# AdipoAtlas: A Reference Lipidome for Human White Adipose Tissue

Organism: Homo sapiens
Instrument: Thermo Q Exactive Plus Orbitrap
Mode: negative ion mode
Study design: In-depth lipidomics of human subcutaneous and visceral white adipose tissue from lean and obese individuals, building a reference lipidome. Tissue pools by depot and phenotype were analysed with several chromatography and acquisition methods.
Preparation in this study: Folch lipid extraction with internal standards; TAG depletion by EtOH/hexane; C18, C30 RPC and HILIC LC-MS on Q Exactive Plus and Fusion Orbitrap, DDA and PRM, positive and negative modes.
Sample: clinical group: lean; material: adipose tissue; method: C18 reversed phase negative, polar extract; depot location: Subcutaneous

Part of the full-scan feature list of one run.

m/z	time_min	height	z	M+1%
832.650	19.28	4.2e4	-	-
134.866	19.29	3.9e5	-	-
226.966	19.29	1.9e5	-	-
714.544	19.29	5.1e4	-	-
901.598	19.31	2.8e5	1	30
874.579	19.31	9.3e4	-	-
829.644	19.32	7.9e5	1	52
744.555	19.32	7.7e5	1	43
968.582	19.32	1.9e5	1	53
800.626	19.32	1.4e5	1	51
812.542	19.32	1.2e5	1	57
612.557	19.32	4.5e4	1	37
890.566	19.32	4.3e4	1	55
897.631	19.33	1.3e5	1	57
880.529	19.33	4.1e4	1	50
698.513	19.34	9.0e4	1	39
674.609	19.34	6.2e4	1	49
1037.573	19.34	4.1e4	-	-
1036.569	19.37	8.0e4	-	-
316.948	19.39	5.7e5	-	-
115.021	19.42	8.5e4	-	-
104.021	19.44	4.8e4	-	-
105.017	19.44	9.2e4	-	-
316.948	19.46	8.3e5	-	-
248.960	19.47	1.2e6	-	-
256.955	19.47	6.3e4	-	-
133.012	19.47	4.4e4	-	-
624.557	19.48	1.1e5	1	50
965.619	19.48	5.8e4	-	-
160.976	19.49	1.4e5	-	-
158.978	19.55	9.3e5	-	-
316.948	19.56	1.1e6	-	-
778.576	19.57	2.9e5	1	58
139.007	19.57	2.8e5	-	-
648.594	19.57	1.5e5	1	49
712.553	19.57	1.1e5	-	-
710.546	19.57	7.5e4	-	-
846.563	19.57	4.6e4	1	55
184.007	19.59	1.8e5	1	10
875.686	19.59	9.8e4	1	54
